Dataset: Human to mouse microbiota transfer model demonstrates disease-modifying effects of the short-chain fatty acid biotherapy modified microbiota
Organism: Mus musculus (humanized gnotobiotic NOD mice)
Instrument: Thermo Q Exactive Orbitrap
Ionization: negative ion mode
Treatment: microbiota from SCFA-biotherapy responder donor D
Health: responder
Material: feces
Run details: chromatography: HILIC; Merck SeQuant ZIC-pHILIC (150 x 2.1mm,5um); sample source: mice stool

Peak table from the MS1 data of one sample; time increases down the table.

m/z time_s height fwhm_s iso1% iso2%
172.0247 616 1.3e6 11 - -
230.0666 616 9.8e5 36 - -
384.5782 616 4.9e5 10 - -
202.1134 616 3.5e5 14 - -
271.1297 616 3.0e5 10 - -
257.0781 616 2.8e5 8 - -
196.0723 617 1.6e6 25 - -
110.0358 617 1.6e6 16 - -
213.0074 617 4.9e5 15 - -
87.0449 617 3.7e5 13 - -
326.0875 617 3.5e5 23 - -
567.2015 617 3.2e5 9 - -
207.0502 617 2.7e5 15 - -
259.0818 617 2.4e6 35 - -
563.1396 617 1.8e6 35 - -
281.0660 617 7.0e5 11 - -
438.1607 617 7.0e5 24 - -
288.0551 617 6.2e5 18 - -
147.0661 617 5.3e5 18 - -
301.1045 617 5.0e5 21 - -
210.0884 617 4.8e5 15 - -
267.0177 617 4.8e5 36 - -
270.0731 617 4.4e5 14 - -
135.0662 617 4.2e5 36 - -
323.1252 617 4.0e5 17 - -
421.1292 617 3.5e5 11 - -
355.1981 617 2.8e5 32 - -
201.9969 617 2.7e5 12 - -
239.0671 618 1.7e6 12 - -
246.0875 618 8.5e5 15 - -
306.0976 618 5.9e5 15 - -
154.0143 618 5.5e5 16 - -
399.1510 618 5.5e5 33 - -
431.0817 618 5.3e5 12 - -
155.0458 618 4.6e5 22 - -
173.0105 618 4.4e5 15 - -
290.1246 618 4.3e5 65 - -
149.0815 618 4.3e5 17 - -
215.0663 618 4.1e5 19 - -
237.0404 618 3.5e5 21 - -
276.0726 618 3.3e5 9 - -
261.0437 618 3.3e5 9 - -
303.1199 618 3.1e5 25 - -
157.1233 618 2.6e5 12 - -
247.0931 619 1.5e6 33 - -
271.0817 619 1.3e6 38 - -
162.0487 619 9.2e5 24 - -
379.1259 619 6.5e5 13 - -
414.1395 619 5.4e5 27 - -
433.1137 619 3.4e5 20 - -
406.1297 619 3.3e5 12 - -
164.5494 620 2.5e6 26 18 -
201.1130 620 1.4e6 8 - -
151.0399 620 1.2e6 15 - -
307.1299 620 9.9e5 15 - -
176.0464 620 9.8e5 15 - -
364.1245 620 9.0e5 27 - -
228.0686 620 4.5e5 8 - -
253.1307 620 4.4e5 20 - -
254.1032 620 3.9e5 15 - -
224.0652 620 3.6e5 6 - -
346.1139 620 3.2e5 9 - -
140.0352 620 2.8e5 21 - -
201.0405 621 1.8e6 28 - -
231.1237 621 1.1e6 11 - -
284.0438 621 8.6e5 22 - -
396.1288 621 6.7e5 16 - -
397.1605 621 3.7e5 15 - -
202.1467 621 3.6e5 5 - -
348.1291 621 3.3e5 7 - -
306.1189 621 3.2e5 38 - -
330.0178 621 3.1e5 5 - -
390.1663 621 3.0e5 6 - -
374.1568 621 2.9e5 14 - -
136.0401 621 2.9e5 13 - -
351.0848 621 2.8e5 14 - -
202.0013 621 2.6e5 8 - -
143.0348 622 2.5e6 26 - -
317.1359 622 1.7e6 25 - -
159.0297 622 1.7e6 43 - -
307.0848 622 7.1e5 18 - -
488.1871 622 6.5e5 18 - -
564.1427 622 6.4e5 28 - -
159.5349 622 5.7e5 16 - -
248.0770 622 3.8e5 29 - -
404.1199 622 3.1e5 7 - -
285.1089 623 2.8e6 22 - -
181.0366 623 1.6e6 15 - -
227.0027 623 1.6e6 31 - -
570.1344 623 7.2e5 19 - -
532.1807 623 3.9e5 23 - -
202.1030 624 1.7e6 9 - -
166.0544 624 1.6e6 208 - -
158.0639 624 5.4e5 23 - -
140.0714 624 4.2e5 22 - -
289.1652 624 3.9e5 20 - -
219.1753 624 2.8e5 12 - -
297.1089 625 1.7e6 18 - -
417.1509 625 8.5e5 14 - -
287.1031 625 6.2e5 14 - -
428.0861 625 5.0e5 27 - -
265.0927 625 4.6e5 19 - -
153.0302 625 3.9e5 13 - -
108.0452 625 3.7e5 24 - -
375.0857 625 3.6e5 9 - -
245.0294 625 2.6e5 6 - -
256.0936 626 1.6e6 31 - -
157.0504 626 1.2e6 27 - -
445.1130 626 7.7e5 12 - -
277.0386 626 7.2e5 14 - -
87.0085 626 5.8e5 11 - -
294.0842 626 3.5e5 14 - -
99.0450 626 3.2e5 13 - -
194.0460 626 2.9e5 7 - -
226.0110 627 2.8e6 32 - -
214.0720 627 2.2e6 20 - -
202.0458 627 2.1e6 12 - -
320.0774 627 1.7e6 18 24 -
263.0772 627 8.7e5 55 - -
321.1088 627 4.5e5 18 - -
263.0232 627 3.5e5 11 - -
351.1561 627 3.3e5 17 - -
112.9854 627 2.8e5 37 - -
381.0750 627 2.8e5 6 - -
258.0769 627 2.8e5 9 - -
327.0930 627 2.7e5 5 - -
173.0564 628 1.6e6 21 - -
150.0171 628 2.8e5 15 - -
177.0763 628 2.6e5 12 - -
133.0504 628 2.5e6 24 - -
134.0489 628 9.9e5 21 - -
191.0126 628 7.0e5 17 - -
157.0616 628 7.0e5 39 - -
513.3281 628 4.3e5 24 - -
112.0402 628 3.9e5 15 - -
414.1439 628 3.6e5 7 - -
284.0970 628 3.3e5 7 - -
276.1088 628 3.3e5 15 - -
193.0505 628 3.2e5 9 - -
365.1538 629 1.1e6 16 - -
444.1857 629 4.9e5 25 - -
357.1423 629 4.2e5 19 - -
147.0662 629 3.6e5 15 - -
128.0401 629 3.6e5 21 - -
282.0969 629 2.8e5 23 - -
152.0357 630 7.4e5 15 - -
155.0347 630 7.2e5 14 - -
307.0493 630 5.4e5 15 - -
241.1204 630 4.0e5 15 - -
283.0940 631 2.0e6 15 - -
114.0194 631 1.5e6 15 - -
233.0099 631 8.3e5 15 - -
265.0677 631 8.1e5 29 - -
180.0445 631 7.0e5 15 - -
490.1554 631 6.3e5 17 - -
205.0798 631 5.9e5 26 - -
307.1034 631 5.9e5 24 - -
308.0358 631 4.5e5 20 - -
199.0975 631 4.5e5 27 - -
427.1325 632 1.5e6 28 - -
127.0399 632 1.4e6 29 - -
455.1776 632 1.4e6 15 - -
361.1132 632 9.9e5 17 - -
255.0984 632 8.0e5 23 - -
388.1238 632 5.0e5 17 - -
191.0203 632 4.6e5 14 - -
436.0880 632 4.1e5 5 - -
150.0557 632 3.9e5 16 - -
274.0471 632 3.9e5 8 - -
167.0347 632 2.7e5 5 - -
181.5717 633 1.3e6 14 - -
180.0525 633 7.7e5 16 - -
229.1078 633 5.3e5 15 - -
473.1776 633 4.9e5 18 - -
218.1113 633 4.6e5 28 - -
415.1083 633 3.8e5 5 - -
369.1421 633 3.6e5 27 - -
407.1298 634 2.3e6 14 - -
184.0612 634 1.6e6 28 - -
286.0544 634 1.5e6 28 - -
396.1886 634 1.4e6 17 - -
227.0392 634 1.0e6 16 - -
356.1461 634 8.5e5 13 - -
311.1244 634 7.3e5 31 - -
173.0453 634 6.8e5 21 - -
441.1019 634 5.2e5 13 - -
129.0385 634 5.2e5 25 - -
284.1255 634 4.8e5 15 - -
330.0175 634 4.6e5 12 - -
186.0407 634 4.3e5 21 - -
247.0826 634 4.2e5 15 - -
429.1143 634 4.2e5 7 - -
239.1035 634 2.9e5 9 - -
526.1768 635 1.2e6 14 - -
345.0795 635 7.9e5 17 - -
250.0932 635 4.8e5 13 - -
202.1079 636 2.5e6 15 - -
201.0513 636 1.8e6 15 - -
264.0460 636 1.3e6 28 - -
268.0439 636 1.3e6 32 - -
248.0170 636 8.4e5 11 - -
387.1397 636 6.4e5 20 - -
87.0083 636 5.2e5 5 - -
103.0399 636 4.9e5 24 - -
335.1331 636 3.8e5 12 - -
153.9980 636 3.3e5 15 - -
202.1460 636 3.3e5 10 - -
108.0502 636 2.9e5 25 - -
204.0511 637 2.4e6 15 - -
243.1238 637 1.6e6 15 - -
185.0564 637 1.5e6 19 - -
537.1239 637 1.3e6 20 - -
202.0362 637 1.3e6 5 - -
339.0722 637 8.6e5 19 - -
268.0585 637 7.0e5 17 - -
139.0510 637 6.5e5 15 - -
211.0616 637 5.7e5 20 - -
138.0558 637 4.4e5 21 - -
184.0328 637 4.4e5 14 - -
232.0278 637 3.6e5 15 - -
327.0714 637 3.4e5 12 - -
237.0980 638 1.3e6 54 - -
370.0596 638 1.0e6 17 - -
117.0191 638 4.5e5 60 - -
285.0613 638 3.4e5 10 - -
140.0353 638 2.5e5 7 - -
94.9805 638 2.2e6 270 - -
777.2636 638 1.2e6 23 37 -
113.0242 638 9.1e5 29 - -
408.1332 638 5.1e5 15 - -
411.2027 638 3.7e5 9 - -
149.0454 639 1.7e6 23 - -
595.1295 639 1.1e6 14 - -
283.2642 639 4.9e5 6 - -
351.1559 639 4.4e5 8 - -
208.0719 639 3.3e5 26 - -
162.0769 640 1.1e6 26 - -
431.1063 640 8.6e5 6 - -
93.0449 640 7.8e5 26 - -
221.0120 640 6.4e5 11 - -
167.0018 641 1.9e6 15 - -
187.0721 641 1.2e6 35 - -
142.5427 641 1.2e6 15 - -
142.0507 641 8.7e5 43 - -
145.0504 641 7.9e5 32 - -
214.0824 641 6.5e5 24 - -
156.9429 641 5.0e5 8 - -
173.0930 641 4.2e5 11 - -
165.0554 641 4.2e5 15 - -
220.0725 641 3.7e5 7 - -
341.1469 642 2.1e6 48 - -
297.0613 642 1.6e6 22 - -
151.0398 642 1.3e6 15 - -
237.0614 642 1.2e6 18 - -
114.0558 642 8.3e5 31 - -
418.0805 642 5.3e5 12 - -
306.1194 642 4.5e5 6 - -
206.9493 642 4.2e5 7 - -
234.0983 642 4.1e5 15 - -
189.0769 642 4.1e5 56 - -
170.0571 642 2.8e5 6 - -
113.0356 642 2.6e5 4 - -
277.0926 643 2.7e6 77 - -
180.9811 643 2.4e6 15 - -
243.0173 643 7.5e5 30 - -
229.0825 643 6.1e5 34 - -
346.1613 643 4.7e5 23 - -
181.0867 644 6.4e5 40 - -
432.0595 644 6.3e5 14 - -
123.0557 644 6.0e5 22 - -
207.0083 644 5.4e5 15 - -
210.0769 644 5.0e5 12 - -
94.0296 644 4.4e5 31 - -
230.1025 644 4.1e5 5 - -
206.0189 645 2.5e6 6 - -
215.0825 645 2.3e6 16 - -
342.1304 645 9.3e5 27 - -
327.1193 645 8.6e5 15 - -
530.1500 645 7.5e5 15 - -
222.0080 645 5.2e5 15 - -
277.1289 645 4.8e5 23 - -
205.0351 646 1.2e6 19 - -
224.0924 646 9.2e5 15 - -
239.0230 646 4.5e5 11 - -
132.0451 646 4.4e5 14 - -
162.0626 646 4.4e5 8 - -
293.0881 646 3.5e5 13 - -
112.9853 646 3.3e5 15 - -
438.1032 647 1.2e6 15 - -
303.0717 647 1.1e6 22 - -
111.0198 647 6.3e5 15 - -
290.0026 647 5.5e5 15 - -
115.0034 647 3.8e5 14 - -
115.0399 647 2.9e5 39 - -
435.0802 648 2.8e6 9 24 -
194.0568 648 1.2e6 24 - -
169.0504 648 9.7e5 18 - -
188.1006 648 8.4e5 19 - -
125.8996 648 7.8e5 28 - -
457.0624 648 6.0e5 12 - -
328.1511 648 4.7e5 29 - -
140.0433 648 3.8e5 18 - -
96.9593 648 3.3e5 6 - -
268.0200 648 2.6e6 15 - -
282.0288 648 2.5e6 15 - -
188.0351 648 2.0e6 14 - -
155.0097 648 1.2e6 10 - -
579.1461 648 7.2e5 15 - -
434.0749 648 7.0e5 7 - -
262.0033 648 7.0e5 5 - -
475.1286 648 6.7e5 13 - -
118.0293 648 5.4e5 16 - -
247.0823 648 5.4e5 22 - -
518.0882 648 5.3e5 8 - -
250.0098 648 4.9e5 9 - -
121.0292 648 4.0e5 17 - -
92.0655 648 3.9e5 30 - -
147.0318 649 2.2e6 14 - -
187.0610 649 1.5e6 35 - -
244.0191 649 1.1e6 15 - -
293.1139 649 8.1e5 15 - -
368.0981 649 6.8e5 19 - -
134.0608 649 6.2e5 17 - -
108.0452 649 5.2e5 10 - -
248.0775 649 4.5e5 14 - -
96.9589 649 4.4e5 5 - -
496.1076 650 1.4e6 12 - -
389.1557 650 9.7e5 9 - -
398.0540 650 7.5e5 12 - -
270.0452 650 7.0e5 12 - -
197.0563 650 6.8e5 23 - -
215.1031 650 5.4e5 8 - -
112.0401 650 3.1e5 15 - -
91.0186 650 2.7e5 10 - -
474.1252 651 2.5e6 11 - -
123.9019 651 1.1e6 379 - -
350.0711 651 1.0e6 15 - -
270.0700 651 9.3e5 12 - -
463.0880 651 6.5e5 11 - -
209.0536 651 6.3e5 17 - -
180.0662 651 5.7e5 16 - -
289.1406 651 5.2e5 39 - -
473.1429 651 4.9e5 10 - -
392.0972 651 4.6e5 15 - -
179.0021 651 3.8e5 11 - -
229.0186 652 2.0e6 25 - -
288.1087 652 9.6e5 47 - -
153.0290 652 9.0e5 12 - -
203.0669 652 8.9e5 17 - -
339.1314 652 6.1e5 39 - -
353.0994 652 5.1e5 16 - -
128.0715 652 4.8e5 10 - -
152.0246 652 4.5e5 9 - -
347.1859 652 3.9e5 9 - -
351.0552 653 2.8e6 15 16 -
206.0080 653 1.8e6 18 - -
135.0660 653 1.4e6 18 - -
433.0882 653 1.3e6 14 - -
535.1532 653 8.7e5 9 - -
276.0980 653 8.4e5 9 - -
144.0451 653 6.9e5 15 - -
138.0559 653 5.8e5 5 - -
271.0817 653 5.0e5 12 - -
304.1031 653 5.0e5 47 - -
247.0444 653 4.7e5 10 - -
293.0881 653 4.2e5 120 - -
219.1753 653 4.2e5 14 - -
244.0939 653 3.0e5 15 - -
339.0925 654 2.1e6 18 - -
329.0475 654 1.1e6 14 - -
318.0829 654 9.6e5 12 - -
334.1039 654 8.8e5 14 - -
264.0736 654 8.6e5 29 - -
250.0387 654 8.3e5 13 - -
199.0723 654 6.0e5 35 - -
108.0503 654 5.6e5 11 - -
220.0721 654 5.5e5 15 - -
322.0937 654 5.1e5 19 - -
216.0510 654 4.2e5 6 - -
298.1048 654 4.1e5 6 - -
305.1254 655 2.3e6 17 - -
267.0907 655 1.5e6 12 - -
365.0986 655 1.1e6 13 - -
322.1154 655 8.2e5 24 - -
288.0712 655 7.3e5 23 - -
210.0769 655 4.7e5 7 - -
227.0563 655 4.1e5 11 - -
257.0781 655 3.7e5 29 - -
564.1424 656 4.5e5 22 - -
138.0195 656 4.2e5 19 - -
534.1697 656 4.1e5 9 - -
312.1083 656 3.8e5 17 - -
299.1364 657 2.2e6 36 24 -
261.0614 657 6.5e5 21 - -
283.2642 657 4.0e5 34 - -
307.1036 657 4.0e5 24 - -
566.2175 657 3.9e5 5 - -
315.1196 657 3.8e5 21 - -
223.0722 657 2.6e5 12 - -
146.0457 657 2.3e6 23 - -
